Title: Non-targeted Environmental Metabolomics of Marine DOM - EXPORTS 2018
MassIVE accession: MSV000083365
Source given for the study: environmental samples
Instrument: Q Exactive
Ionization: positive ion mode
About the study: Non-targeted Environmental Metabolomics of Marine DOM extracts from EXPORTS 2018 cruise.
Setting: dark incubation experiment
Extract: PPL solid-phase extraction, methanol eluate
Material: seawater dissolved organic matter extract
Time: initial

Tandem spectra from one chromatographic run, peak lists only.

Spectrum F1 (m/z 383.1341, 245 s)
383.130 <100.00>
365.121 <59.91>
347.150 <32.74>
347.113 <53.96>
337.129 <45.12>
329.139 <32.40>
319.119 <71.00>
301.143 <38.01>
301.107 <44.17>
291.123 <32.08>
273.112 <55.27>
259.097 <35.72>
255.102 <31.08>
245.117 <32.69>
231.102 <33.35>
113.060 <31.40>
111.044 <30.69>
83.049 <33.13>

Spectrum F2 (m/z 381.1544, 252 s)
381.157 <100.00>
363.147 <68.37>
363.109 <34.75>
345.135 <67.94>
335.146 <28.78>
335.113 <28.33>
317.140 <67.52>
317.103 <38.36>
299.128 <53.49>
289.144 <29.60>
289.108 <33.83>
271.133 <45.37>
271.097 <28.47>
257.117 <36.50>
243.101 <31.28>
229.122 <37.61>
215.107 <30.85>
211.112 <28.49>

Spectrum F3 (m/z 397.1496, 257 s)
397.144 <80.81>
379.140 <100.00>
361.168 <44.56>
361.129 <71.24>
351.146 <43.80>
343.118 <51.22>
333.135 <94.14>
315.123 <98.88>
301.108 <42.09>
287.128 <70.90>
273.113 <48.90>
269.118 <64.70>
255.102 <42.82>
245.117 <41.60>
243.138 <41.11>
241.123 <52.64>
227.108 <61.77>
201.091 <44.19>

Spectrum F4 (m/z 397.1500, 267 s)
379.137 <91.16>
361.129 <93.95>
351.145 <57.81>
343.118 <48.19>
333.134 <100.00>
319.119 <40.31>
315.159 <43.38>
315.123 <81.88>
305.139 <48.14>
287.128 <75.05>
273.112 <53.52>
269.118 <59.13>
255.102 <43.14>
241.123 <44.65>
227.108 <45.21>
225.129 <48.61>
215.107 <46.34>
203.107 <41.75>

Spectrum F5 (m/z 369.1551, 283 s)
369.152 <64.40>
352.142 <38.06>
351.145 <82.76>
333.134 <74.76>
315.123 <37.18>
305.139 <100.00>
305.103 <33.40>
287.128 <80.42>
259.133 <67.68>
245.118 <43.43>
241.123 <39.26>
227.108 <33.18>
217.122 <35.25>
199.112 <35.52>
189.091 <37.45>
187.112 <37.04>
157.101 <32.45>
98.097 <35.82>

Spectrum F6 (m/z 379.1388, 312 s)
379.136 <100.00>
361.165 <35.30>
361.128 <28.49>
343.154 <26.71>
343.117 <15.62>
333.171 <14.83>
333.133 <16.86>
325.143 <13.54>
315.160 <31.64>
315.123 <27.64>
297.149 <18.99>
287.128 <18.90>
269.153 <17.19>
269.119 <14.58>
259.132 <13.28>
255.138 <15.84>
241.122 <15.49>
145.101 <14.60>

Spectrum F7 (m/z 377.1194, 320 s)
361.166 <99.32>
361.127 <74.51>
343.154 <83.20>
333.171 <52.20>
333.134 <49.07>
315.159 <100.00>
315.123 <50.59>
301.144 <42.24>
297.149 <64.65>
287.128 <44.46>
269.154 <56.35>
255.138 <55.57>
241.122 <42.02>
227.107 <44.90>
217.122 <36.87>
199.112 <40.38>
183.117 <40.70>
171.117 <39.79>

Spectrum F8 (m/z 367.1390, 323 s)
367.136 <100.00>
349.166 <53.27>
349.128 <53.03>
331.154 <50.24>
331.117 <33.28>
321.133 <30.66>
303.159 <45.26>
303.123 <51.22>
285.148 <40.80>
285.112 <26.27>
275.128 <31.57>
261.112 <23.72>
257.154 <30.49>
257.117 <32.35>
243.138 <31.64>
229.123 <30.10>
215.107 <25.37>
157.101 <23.17>

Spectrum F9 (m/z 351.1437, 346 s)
351.142 <100.00>
333.170 <25.37>
333.133 <26.86>
315.159 <24.99>
315.122 <15.26>
305.138 <20.95>
287.164 <20.53>
287.128 <23.24>
269.153 <13.35>
269.117 <11.76>
259.133 <13.92>
245.117 <11.78>
241.122 <13.04>
227.107 <12.55>
217.122 <12.07>
213.128 <13.24>
201.127 <11.58>
199.112 <11.83>

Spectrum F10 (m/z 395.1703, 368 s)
395.166 <100.00>
377.158 <49.22>
359.148 <34.84>
349.164 <25.71>
331.153 <47.71>
313.179 <17.80>
313.142 <31.52>
303.158 <20.56>
289.142 <24.33>
285.148 <31.69>
271.132 <27.39>
243.138 <26.00>
215.107 <17.38>
173.096 <18.70>
171.117 <19.79>
123.081 <20.06>
119.086 <17.97>
107.086 <21.59>

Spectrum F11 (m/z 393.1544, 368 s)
393.152 <100.00>
375.182 <28.98>
375.143 <29.74>
357.170 <22.25>
347.183 <13.61>
347.151 <12.82>
329.175 <21.26>
329.139 <22.84>
311.165 <17.93>
301.143 <14.95>
283.169 <12.68>
283.133 <15.01>
269.154 <12.08>
255.138 <12.89>
241.122 <12.16>
147.081 <14.64>
109.065 <13.17>
99.044 <12.66>

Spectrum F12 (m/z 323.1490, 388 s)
323.147 <100.00>
305.175 <23.19>
305.138 <21.33>
287.164 <15.34>
287.128 <9.73>
277.144 <17.11>
263.127 <12.65>
259.169 <10.69>
259.133 <19.95>
245.117 <11.74>
231.138 <14.48>
217.123 <15.59>
175.112 <9.91>
171.117 <10.11>
159.117 <10.88>
157.101 <10.38>
119.085 <9.60>
95.086 <9.89>

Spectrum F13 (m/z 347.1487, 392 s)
347.146 <100.00>
329.175 <18.35>
329.138 <15.46>
311.165 <11.64>
301.180 <10.41>
301.143 <13.58>
287.164 <6.81>
283.169 <11.63>
283.133 <9.81>
269.153 <6.99>
255.137 <9.72>
241.122 <7.39>
195.117 <6.80>
187.112 <7.59>
183.117 <6.88>
171.117 <8.40>
159.117 <9.81>
145.101 <8.10>

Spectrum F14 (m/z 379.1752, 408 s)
379.173 <100.00>
361.164 <31.98>
347.148 <12.24>
343.154 <21.04>
333.170 <17.58>
315.159 <21.75>
301.143 <16.24>
297.149 <17.94>
287.164 <17.47>
269.153 <17.91>
255.137 <11.87>
171.117 <13.27>
161.097 <12.55>
145.101 <11.93>
133.101 <14.79>
119.086 <14.67>
107.086 <13.53>
93.070 <11.76>

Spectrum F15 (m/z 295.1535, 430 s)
295.152 <100.00>
277.143 <20.65>
259.134 <12.15>
249.149 <15.92>
237.110 <22.75>
235.132 <11.22>
231.138 <21.14>
217.122 <14.62>
203.107 <11.11>
189.127 <13.66>
179.069 <11.07>
175.112 <10.61>
161.096 <11.15>
159.117 <10.68>
123.080 <11.87>
121.101 <13.33>
119.086 <12.04>
107.086 <12.63>

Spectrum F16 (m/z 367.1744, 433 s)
367.172 <100.00>
349.202 <27.17>
349.164 <46.85>
332.157 <27.47>
331.154 <30.25>
303.159 <34.59>
289.143 <28.76>
285.184 <26.78>
285.149 <37.52>
239.145 <40.06>
237.110 <56.79>
187.112 <28.17>
161.096 <27.32>
137.058 <41.99>
123.080 <27.64>
123.042 <59.03>
109.065 <34.08>
107.086 <30.54>

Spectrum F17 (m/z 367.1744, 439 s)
367.171 <100.00>
350.168 <26.25>
349.164 <36.89>
335.148 <23.10>
332.157 <25.59>
331.190 <24.43>
331.160 <23.78>
307.153 <23.82>
303.160 <28.66>
285.150 <25.02>
237.110 <41.26>
179.069 <24.58>
137.058 <26.61>
123.080 <26.37>
123.042 <37.30>
121.101 <23.47>
109.065 <34.81>
107.086 <28.44>

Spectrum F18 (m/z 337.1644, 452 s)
337.162 <100.00>
319.191 <33.79>
319.154 <35.62>
301.175 <24.08>
301.143 <20.20>
301.105 <24.33>
291.160 <28.64>
273.184 <17.96>
273.148 <28.05>
259.132 <18.85>
245.153 <19.73>
159.117 <17.32>
135.081 <17.24>
123.080 <18.80>
119.085 <20.52>
109.065 <18.24>
107.086 <17.10>
95.086 <17.99>

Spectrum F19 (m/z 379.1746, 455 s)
379.173 <100.00>
362.204 <24.12>
361.201 <29.17>
361.162 <31.91>
343.191 <17.13>
343.154 <20.30>
333.170 <19.85>
315.196 <19.96>
315.159 <26.61>
301.143 <16.87>
161.096 <17.88>
159.117 <16.63>
135.080 <17.72>
119.086 <17.16>
109.065 <18.02>
107.086 <18.92>
93.070 <16.64>
81.070 <17.10>

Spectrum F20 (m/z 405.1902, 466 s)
405.188 <100.00>
387.220 <7.31>
387.178 <16.30>
373.163 <10.34>
369.169 <7.21>
359.184 <8.82>
327.160 <7.55>
299.164 <7.75>
199.111 <6.77>
173.096 <6.88>
159.117 <7.04>
145.101 <8.75>
123.080 <7.80>
121.101 <7.98>
119.086 <8.25>
107.085 <7.92>
97.065 <8.52>
95.049 <6.84>

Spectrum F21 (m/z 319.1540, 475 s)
319.152 <100.00>
301.180 <26.29>
301.143 <23.05>
283.169 <19.14>
273.184 <16.41>
273.151 <15.03>
259.133 <11.58>
255.174 <12.01>
255.138 <11.19>
199.112 <10.16>
171.117 <15.42>
159.117 <10.52>
157.101 <13.65>
145.101 <12.77>
133.101 <11.27>
119.086 <11.76>
107.085 <14.32>
95.086 <10.40>

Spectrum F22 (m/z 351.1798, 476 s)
351.178 <100.00>
333.206 <13.81>
333.169 <30.59>
319.154 <14.00>
315.159 <18.31>
305.175 <16.39>
293.137 <26.83>
291.158 <16.70>
287.164 <22.89>
273.149 <16.13>
259.169 <14.71>
159.117 <16.30>
145.101 <16.42>
133.101 <14.90>
123.080 <16.10>
119.086 <15.99>
109.065 <15.84>
107.086 <15.98>

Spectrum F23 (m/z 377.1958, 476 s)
377.194 <100.00>
359.185 <24.27>
345.168 <21.48>
341.175 <12.68>
331.190 <9.92>
317.175 <9.80>
313.180 <17.75>
299.165 <10.69>
285.185 <8.97>
159.117 <9.01>
145.101 <9.45>
133.101 <10.43>
121.101 <11.60>
119.086 <11.49>
109.101 <9.45>
109.065 <12.54>
107.086 <12.83>
93.070 <9.41>

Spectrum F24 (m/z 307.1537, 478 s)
307.152 <100.00>
289.179 <29.03>
289.143 <17.96>
271.169 <18.16>
243.174 <12.73>
187.111 <16.87>
173.133 <12.35>
159.117 <12.99>
155.106 <11.38>
149.097 <11.45>
145.101 <13.79>
135.080 <12.26>
133.101 <11.55>
121.101 <16.26>
119.086 <12.34>
109.101 <12.67>
107.086 <17.14>
95.086 <11.82>

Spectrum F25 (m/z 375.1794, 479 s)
375.178 <100.00>
357.208 <7.65>
357.167 <9.42>
343.153 <7.28>
339.196 <5.31>
329.174 <6.10>
311.201 <6.18>
311.163 <8.15>
171.117 <6.45>
157.101 <5.16>
147.080 <5.44>
135.080 <5.31>
123.080 <5.74>
119.085 <5.36>
109.101 <5.10>
109.065 <6.54>
107.085 <5.80>
81.070 <6.16>

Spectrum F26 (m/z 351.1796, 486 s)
351.176 <100.00>
334.137 <17.59>
333.207 <10.77>
333.169 <23.73>
319.153 <18.37>
315.159 <11.30>
293.137 <25.05>
291.158 <10.44>
287.164 <13.24>
277.160 <15.03>
273.148 <12.03>
145.101 <10.57>
123.081 <10.72>
121.101 <11.80>
119.086 <12.10>
109.065 <11.05>
107.086 <10.55>
95.049 <17.94>

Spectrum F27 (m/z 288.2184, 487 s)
288.219 <100.00>
253.180 <13.20>
253.144 <10.84>
239.128 <12.50>
217.159 <9.88>
179.107 <11.43>
153.091 <13.64>
133.101 <10.31>
123.081 <16.39>
121.101 <10.28>
119.086 <11.32>
113.060 <15.52>
111.081 <11.08>
109.101 <20.57>
109.065 <10.22>
99.044 <12.87>
97.065 <14.90>
95.085 <13.45>

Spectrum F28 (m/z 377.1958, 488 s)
377.194 <100.00>
359.184 <21.68>
345.169 <13.40>
341.175 <18.08>
331.191 <14.22>
313.179 <14.18>
271.169 <11.60>
215.106 <9.81>
161.096 <10.87>
159.117 <12.87>
145.101 <10.76>
143.086 <10.24>
133.101 <10.34>
119.086 <9.84>
109.065 <11.79>
107.086 <10.08>
97.065 <11.35>
81.070 <21.80>

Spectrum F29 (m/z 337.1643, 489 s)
337.162 <100.00>
319.190 <27.47>
319.154 <16.65>
301.179 <21.53>
277.143 <15.47>
273.185 <17.04>
259.133 <16.75>
237.111 <17.41>
153.055 <16.96>
135.080 <15.67>
123.081 <21.92>
121.101 <15.36>
119.086 <18.55>
109.101 <19.57>
109.065 <23.45>
107.085 <24.57>
95.086 <16.37>
83.049 <24.91>

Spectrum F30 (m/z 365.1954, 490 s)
365.193 <100.00>
347.184 <47.46>
329.174 <28.64>
319.190 <20.58>
305.174 <18.40>
301.180 <32.18>
259.169 <21.22>
173.132 <22.18>
171.117 <18.76>
159.117 <18.10>
123.081 <22.94>
121.101 <19.15>
109.101 <17.49>
109.065 <21.29>
107.086 <26.54>
105.070 <18.36>
97.065 <19.21>
93.070 <18.04>

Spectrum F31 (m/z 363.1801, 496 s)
363.178 <100.00>
345.206 <16.65>
345.169 <24.76>
331.152 <10.86>
327.195 <11.48>
327.159 <9.70>
317.176 <22.72>
299.164 <16.82>
271.169 <10.70>
171.117 <11.65>
123.080 <11.66>
121.101 <10.53>
119.086 <9.80>
107.086 <10.72>
99.044 <9.79>
97.065 <11.13>
95.085 <13.21>
81.070 <9.61>

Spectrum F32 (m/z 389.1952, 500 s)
389.194 <100.00>
371.183 <10.33>
357.168 <6.54>
353.176 <5.02>
343.193 <9.06>
329.174 <5.11>
325.180 <4.99>
133.101 <6.23>
123.080 <5.30>
121.101 <6.52>
119.086 <7.99>
109.065 <5.32>
107.085 <5.78>
105.070 <4.93>
97.065 <5.70>
95.086 <7.03>
83.049 <5.33>
81.070 <5.60>

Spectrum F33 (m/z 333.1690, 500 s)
333.168 <100.00>
315.196 <18.19>
315.159 <19.47>
301.143 <9.33>
297.185 <9.63>
287.200 <10.69>
287.164 <17.14>
273.149 <8.98>
269.154 <13.96>
227.143 <10.88>
213.128 <9.42>
159.117 <13.73>
133.101 <9.42>
121.101 <9.10>
119.086 <11.96>
107.086 <9.33>
95.086 <10.42>
95.049 <8.90>

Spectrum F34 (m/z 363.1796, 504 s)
363.177 <100.00>
345.207 <11.82>
345.169 <17.31>
331.152 <13.09>
317.175 <9.63>
303.158 <9.61>
299.200 <9.39>
299.164 <13.55>
281.154 <9.40>
151.075 <8.67>
123.080 <12.83>
121.101 <9.36>
111.080 <8.65>
109.065 <10.17>
107.085 <12.10>
105.070 <8.67>
97.065 <9.17>
95.086 <8.64>

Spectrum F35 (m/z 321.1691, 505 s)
321.168 <100.00>
303.196 <15.25>
303.159 <21.56>
285.184 <9.80>
285.148 <9.27>
275.164 <16.97>
257.154 <14.48>
229.159 <9.53>
201.128 <10.88>
173.133 <9.75>
159.117 <10.20>
145.101 <9.35>
135.081 <10.33>
133.101 <10.74>
119.085 <9.33>
107.086 <11.79>
97.065 <9.05>
95.086 <11.18>

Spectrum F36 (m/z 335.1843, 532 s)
335.183 <100.00>
317.174 <23.35>
303.158 <17.75>
289.179 <21.85>
278.987 <13.79>
275.164 <14.47>
271.202 <15.53>
271.172 <16.26>
257.154 <30.44>
229.158 <14.25>
203.105 <34.20>
175.112 <14.81>
159.117 <15.05>
133.101 <13.98>
119.086 <14.53>
109.101 <15.04>
109.065 <13.93>
107.085 <15.41>

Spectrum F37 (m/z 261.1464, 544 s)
261.150 <100.00>
243.138 <32.36>
229.124 <15.26>
219.138 <14.09>
215.143 <24.83>
201.127 <25.10>
201.090 <18.97>
187.112 <17.54>
187.075 <14.13>
173.133 <25.65>
173.096 <19.05>
159.117 <25.36>
159.080 <16.99>
145.101 <18.77>
131.086 <13.68>
121.101 <13.80>
119.086 <19.87>
107.086 <16.32>
